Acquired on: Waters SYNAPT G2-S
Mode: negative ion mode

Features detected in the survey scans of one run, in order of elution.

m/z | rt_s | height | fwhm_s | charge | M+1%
354.032 | 302 | 3.3e2 | 27 | - | -
284.147 | 303 | 2.6e3 | 5 | - | -
359.167 | 303 | 6.6e2 | 5 | - | -
393.153 | 303 | 6.5e2 | 6 | - | -
286.162 | 303 | 5.8e2 | 6 | - | -
251.127 | 303 | 5.3e2 | 5 | - | -
350.993 | 303 | 5.2e2 | 10 | - | -
505.077 | 303 | 3.3e2 | 8 | - | -
285.130 | 303 | 3.2e2 | 16 | - | -
229.142 | 303 | 3.0e2 | 14 | - | -
463.082 | 303 | 2.9e2 | 34 | - | -
256.153 | 304 | 2.7e3 | 6 | 1 | 23
457.071 | 304 | 1.2e3 | 5 | - | -
197.080 | 304 | 7.3e2 | 5 | - | -
276.085 | 304 | 5.6e2 | 5 | - | -
285.133 | 304 | 4.8e2 | 6 | - | -
425.140 | 304 | 4.1e2 | 10 | - | -
219.061 | 304 | 3.5e2 | 6 | - | -
214.998 | 304 | 2.9e2 | 12 | - | -
281.042 | 304 | 2.8e2 | 6 | - | -
307.068 | 304 | 2.8e2 | 5 | - | -
495.175 | 304 | 2.6e2 | 10 | - | -
323.132 | 305 | 1.5e3 | 5 | 1 | 35
320.150 | 305 | 8.7e2 | 5 | - | -
288.178 | 305 | 7.6e2 | 4 | - | -
373.091 | 305 | 7.1e2 | 6 | - | -
262.109 | 305 | 4.8e2 | 26 | 1 | 28
206.081 | 305 | 4.5e2 | 8 | - | -
407.187 | 305 | 3.1e2 | 8 | - | -
857.163 | 305 | 3.0e2 | 12 | - | -
261.112 | 305 | 2.7e2 | 5 | - | -
269.043 | 306 | 3.7e3 | 32 | - | -
461.066 | 306 | 8.7e2 | 9 | 1 | 27
347.204 | 306 | 8.3e2 | 4 | - | -
427.190 | 306 | 7.5e2 | 6 | - | -
425.176 | 306 | 5.4e2 | 7 | - | -
387.107 | 306 | 5.0e2 | 6 | - | -
521.124 | 306 | 3.4e2 | 7 | - | -
285.168 | 306 | 2.9e2 | 6 | - | -
229.060 | 306 | 2.8e2 | 4 | - | -
201.112 | 307 | 7.3e2 | 8 | - | -
334.126 | 307 | 6.7e2 | 8 | - | -
787.251 | 307 | 4.1e2 | 5 | - | -
227.127 | 307 | 3.1e2 | 14 | - | -
382.015 | 307 | 3.0e2 | 7 | - | -
178.050 | 307 | 2.4e2 | 13 | - | -
265.142 | 308 | 1.9e3 | 10 | - | -
289.163 | 308 | 5.9e2 | 8 | - | -
497.066 | 308 | 4.5e2 | 7 | - | -
607.121 | 308 | 3.3e2 | 26 | - | -
333.150 | 308 | 3.2e2 | 5 | - | -
519.140 | 308 | 2.8e2 | 16 | - | -
203.081 | 308 | 2.7e2 | 11 | - | -
345.150 | 308 | 2.6e2 | 10 | - | -
379.139 | 309 | 2.4e3 | 10 | 1 | 20
291.088 | 309 | 3.1e2 | 10 | - | -
306.916 | 309 | 2.5e2 | 6 | - | -
451.152 | 311 | 1.8e3 | 7 | 1 | 28
448.213 | 311 | 1.3e3 | 6 | - | -
361.182 | 311 | 1.2e3 | 5 | - | -
240.122 | 311 | 8.0e2 | 6 | - | -
221.077 | 311 | 7.1e2 | 10 | - | -
477.135 | 311 | 5.5e2 | 6 | 1 | 43
503.114 | 311 | 4.5e2 | 10 | - | -
513.122 | 311 | 4.1e2 | 7 | - | -
287.053 | 311 | 3.8e2 | 6 | - | -
157.122 | 311 | 3.2e2 | 5 | - | -
401.139 | 311 | 2.8e2 | 6 | - | -
199.096 | 312 | 1.6e3 | 8 | - | -
155.107 | 312 | 1.4e3 | 8 | - | -
193.034 | 312 | 1.4e3 | 10 | - | -
520.175 | 312 | 3.0e2 | 6 | - | -
290.104 | 312 | 3.0e2 | 17 | - | -
351.998 | 312 | 2.9e2 | 11 | - | -
483.170 | 313 | 4.2e3 | 6 | 1 | 31
174.955 | 313 | 1.1e3 | 47 | - | -
200.128 | 313 | 6.1e2 | 6 | - | -
443.187 | 313 | 5.8e2 | 9 | - | -
196.097 | 313 | 4.8e2 | 5 | - | -
440.163 | 313 | 4.4e2 | 5 | - | -
191.111 | 313 | 4.3e2 | 5 | - | -
295.153 | 313 | 3.2e2 | 9 | - | -
411.196 | 313 | 3.1e2 | 6 | - | -
391.192 | 314 | 2.3e3 | 5 | - | -
320.150 | 314 | 1.1e3 | 5 | - | -
157.086 | 314 | 1.0e3 | 5 | - | -
543.034 | 314 | 7.6e2 | 7 | - | -
350.997 | 314 | 6.5e2 | 14 | - | -
376.139 | 314 | 4.0e2 | 24 | - | -
371.167 | 314 | 3.8e2 | 6 | - | -
403.101 | 314 | 2.6e2 | 5 | - | -
334.130 | 315 | 8.9e2 | 7 | - | -
329.024 | 315 | 4.9e2 | 15 | - | -
389.178 | 315 | 4.9e2 | 5 | - | -
271.060 | 315 | 3.9e2 | 8 | - | -
411.163 | 315 | 3.9e2 | 6 | - | -
367.007 | 315 | 2.7e2 | 6 | - | -
528.044 | 315 | 2.6e2 | 25 | - | -
355.136 | 316 | 2.7e3 | 5 | - | -
284.148 | 316 | 2.3e3 | 5 | 1 | 27
